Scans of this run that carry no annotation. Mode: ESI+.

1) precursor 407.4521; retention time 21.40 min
360.370 100; 361.456 24; 362.463 3

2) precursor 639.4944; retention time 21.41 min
133.113 28; 161.115 6; 175.185 4; 177.209 41; 205.073 4; 219.106 3; 221.143 25; 223.228 3; 225.222 3; 265.212 24; 266.309 3; 269.204 10; 283.317 3; 309.293 22; 310.238 4; 313.237 60; 314.296 6; 327.285 11; 353.329 12; 357.263 67; 358.343 13; 371.405 10; 397.218 8; 401.110 5; 415.323 100; 416.409 20; 419.400 11; 463.527 4; 507.515 7; 508.586 3; 533.332 5; 551.542 41; 552.485 11; 595.447 38; 596.580 10; 621.271 4

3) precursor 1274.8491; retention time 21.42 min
395.470 5; 425.351 8; 477.435 5; 489.534 5; 601.715 6; 653.633 6; 681.816 10; 693.610 5; 725.697 5; 775.953 5; 832.147 5; 857.821 5; 859.971 5; 886.094 11; 889.768 5; 925.873 4; 928.033 6; 929.784 6; 954.240 6; 996.094 5; 998.035 6; 1022.023 7; 1040.021 6; 1158.092 53; 1159.262 39; 1160.302 6; 1162.076 9; 1174.964 30; 1176.072 29; 1229.103 6; 1252.400 8; 1254.861 10; 1256.574 5; 1258.184 100; 1272.095 5; 1273.058 6

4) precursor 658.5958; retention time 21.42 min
177.214 2; 313.239 3; 357.263 3; 415.394 5; 595.559 2; 639.521 100; 640.486 39; 641.528 10

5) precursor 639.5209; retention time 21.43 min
133.163 29; 175.099 3; 177.060 38; 219.120 2; 221.132 25; 222.241 4; 239.202 2; 265.203 26; 267.333 2; 283.231 2; 309.208 29; 310.317 3; 313.272 62; 314.384 7; 353.335 16; 354.271 3; 357.226 74; 358.335 14; 371.319 10; 372.257 2; 397.336 10; 401.135 3; 415.250 100; 416.243 20; 419.513 7; 444.698 3; 445.404 3; 489.395 3; 507.492 11; 508.553 3; 533.349 5; 551.521 39; 552.534 11; 595.515 44; 596.544 12; 621.307 6

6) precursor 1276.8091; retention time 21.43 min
357.224 5; 381.386 4; 411.377 5; 425.359 7; 463.503 4; 465.477 5; 517.601 5; 531.562 6; 559.617 5; 561.671 5; 585.679 6; 599.681 5; 613.686 5; 629.563 5; 655.710 5; 681.862 5; 697.424 5; 709.897 5; 723.663 6; 749.784 5; 763.927 5; 805.720 5; 817.886 8; 886.079 8; 917.820 7; 929.981 6; 954.037 8; 985.891 5; 1022.076 5; 1053.997 4; 1160.239 14; 1176.170 11; 1176.959 6; 1257.463 7; 1258.142 100; 1259.210 44

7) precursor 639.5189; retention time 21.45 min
133.057 32; 175.083 5; 177.177 39; 204.832 2; 221.168 29; 222.205 2; 223.281 6; 265.156 34; 266.254 3; 283.152 5; 309.178 28; 310.288 2; 313.232 53; 314.272 11; 327.255 11; 353.275 15; 354.218 2; 357.305 70; 358.334 15; 371.282 11; 397.328 8; 401.435 3; 415.243 100; 416.365 12; 463.559 8; 507.549 12; 508.698 5; 533.281 4; 534.344 2; 551.534 47; 552.534 15; 595.589 37; 596.533 11; 619.420 3; 621.233 4

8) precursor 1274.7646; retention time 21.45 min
405.415 7; 517.793 5; 531.602 10; 587.704 7; 589.405 9; 653.844 8; 667.904 5; 721.901 7; 733.881 8; 735.775 5; 803.686 6; 817.832 6; 832.367 6; 857.964 6; 871.552 9; 927.961 6; 954.064 5; 971.945 9; 979.854 6; 1009.951 7; 1026.163 6; 1053.779 6; 1076.201 7; 1134.030 5; 1158.126 100; 1159.164 61; 1160.147 10; 1174.691 46; 1175.850 39; 1205.678 6; 1238.586 6; 1247.247 5; 1256.134 7; 1258.076 91; 1272.167 7; 1273.025 7

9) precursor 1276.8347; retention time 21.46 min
285.148 6; 383.442 7; 385.142 8; 397.405 6; 425.499 6; 475.352 7; 493.173 6; 545.557 5; 549.310 5; 577.685 5; 589.557 8; 599.726 7; 603.663 7; 657.265 11; 667.732 6; 699.404 7; 735.976 7; 749.938 6; 817.960 6; 833.781 6; 849.803 5; 885.944 12; 927.989 6; 929.976 7; 954.038 14; 1009.997 7; 1022.007 5; 1065.988 5; 1122.078 7; 1160.067 21; 1161.126 7; 1162.169 6; 1176.176 17; 1177.223 8; 1258.205 100; 1259.282 75

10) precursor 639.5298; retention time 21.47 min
133.143 26; 161.191 6; 175.206 3; 177.156 41; 221.134 25; 222.189 2; 223.279 5; 225.257 3; 265.194 29; 269.335 8; 283.228 3; 309.263 23; 310.333 4; 313.284 62; 327.294 10; 353.262 17; 354.324 2; 357.275 65; 358.244 15; 371.262 9; 397.330 9; 415.294 100; 416.394 13; 445.317 3; 489.308 2; 507.554 9; 533.491 3; 551.568 37; 552.605 12; 577.386 2; 595.596 37; 596.611 8; 619.538 5; 621.154 7

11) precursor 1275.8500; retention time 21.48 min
371.453 5; 425.289 6; 463.462 5; 517.689 5; 559.538 5; 573.593 5; 585.582 4; 587.695 5; 589.668 5; 613.694 5; 653.717 7; 657.689 5; 667.782 5; 681.837 4; 695.793 5; 723.706 5; 725.831 5; 749.925 6; 763.977 5; 789.946 4; 793.787 6; 803.918 4; 833.782 5; 886.021 6; 928.035 7; 942.106 7; 954.158 6; 968.053 7; 1021.939 5; 1159.212 16; 1160.168 17; 1176.074 13; 1177.134 7; 1254.814 5; 1257.558 12; 1258.193 100

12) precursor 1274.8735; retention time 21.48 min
311.306 8; 467.171 7; 531.385 7; 557.513 7; 599.654 6; 679.672 9; 693.877 13; 767.884 7; 793.880 7; 803.857 9; 817.749 6; 831.891 6; 833.599 10; 843.839 6; 861.717 14; 885.930 9; 891.835 8; 901.745 6; 930.006 7; 952.273 7; 953.880 9; 997.988 10; 1008.501 7; 1021.850 7; 1066.395 7; 1076.092 6; 1158.206 99; 1159.245 84; 1160.267 16; 1174.265 12; 1175.073 51; 1175.927 33; 1176.955 7; 1242.836 6; 1258.146 100; 1272.170 8

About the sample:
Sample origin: Halococcoides cellulosivorans
MS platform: LTQ XL
Setting: hypersaline lake isolate
Material: archaeal biomass lipid extract
Study: Lipidome of archaea From Hypersaline Lakes2
